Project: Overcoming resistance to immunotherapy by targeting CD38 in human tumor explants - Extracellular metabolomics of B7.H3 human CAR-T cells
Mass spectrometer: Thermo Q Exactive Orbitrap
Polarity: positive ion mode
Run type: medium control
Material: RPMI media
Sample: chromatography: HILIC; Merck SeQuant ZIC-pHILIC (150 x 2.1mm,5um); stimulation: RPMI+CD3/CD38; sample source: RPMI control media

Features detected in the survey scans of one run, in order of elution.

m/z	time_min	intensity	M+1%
125.071	19.08	4.7e5	-
194.115	19.08	4.6e5	-
301.147	19.08	4.5e5	-
116.071	19.08	4.3e5	-
402.883	19.08	4.1e5	-
252.928	19.08	3.4e5	-
296.918	19.08	3.3e5	-
170.081	19.08	3.2e5	-
202.069	19.08	3.1e5	-
130.098	19.10	3.2e5	-
155.107	19.10	3.1e5	-
146.154	19.10	2.9e5	-
340.882	19.14	1.9e6	-
380.875	19.14	1.1e6	-
446.847	19.14	9.1e5	-
486.839	19.14	4.8e5	-
552.812	19.14	3.9e5	-
424.865	19.14	3.4e5	-
208.939	19.14	3.4e5	-
186.944	19.16	4.9e5	-
122.006	19.16	4.3e5	-
125.038	19.16	3.3e5	-
226.937	19.16	3.2e5	-
120.972	19.16	3.1e5	-
343.145	19.26	2.8e6	30
264.150	19.26	2.7e5	-
600.285	19.30	7.2e5	-
119.040	19.38	4.3e5	-
391.285	19.40	1.2e6	-
83.061	19.48	2.3e6	-
168.946	19.48	1.7e6	-
144.928	19.48	1.2e6	-
318.900	19.48	3.0e5	-
164.067	19.54	9.3e5	12
172.133	19.56	2.3e6	-
300.645	19.56	2.1e6	6
222.109	19.58	1.8e6	8
228.196	19.58	4.9e5	15
158.093	19.58	3.3e5	-
241.155	19.58	3.0e5	-
176.122	19.60	5.4e5	-
123.041	19.72	2.3e6	4
98.071	19.72	6.6e5	-
141.051	19.72	4.8e5	-
122.006	19.72	3.8e5	-
82.014	19.76	3.1e5	-
83.060	19.80	1.9e6	-
168.946	19.80	1.4e6	-
171.113	19.84	2.7e6	-
143.040	19.84	1.8e6	-
114.092	19.84	1.6e6	8
239.139	19.84	1.6e6	12
156.077	19.84	1.4e6	-
104.071	19.84	1.2e6	-
149.024	19.84	6.9e5	-
194.085	19.84	5.8e5	-
374.904	19.84	5.7e5	-
119.040	19.84	5.6e5	-
301.147	19.84	5.1e5	-
158.154	19.84	4.9e5	-
197.017	19.84	4.8e5	-
190.108	19.84	4.5e5	-
128.107	19.84	4.1e5	-
198.001	19.84	4.0e5	-
109.101	19.84	4.0e5	-
296.926	19.84	3.8e5	-
337.172	19.84	3.7e5	-
351.938	19.84	3.5e5	-
194.118	19.84	3.4e5	-
119.090	19.84	2.8e5	-
124.087	19.88	1.8e6	-
168.946	19.88	1.4e6	-
98.071	19.88	7.2e5	-
377.665	19.94	5.0e5	40
194.118	19.94	3.6e5	-
297.960	19.94	2.9e5	-
273.960	19.94	2.7e5	-
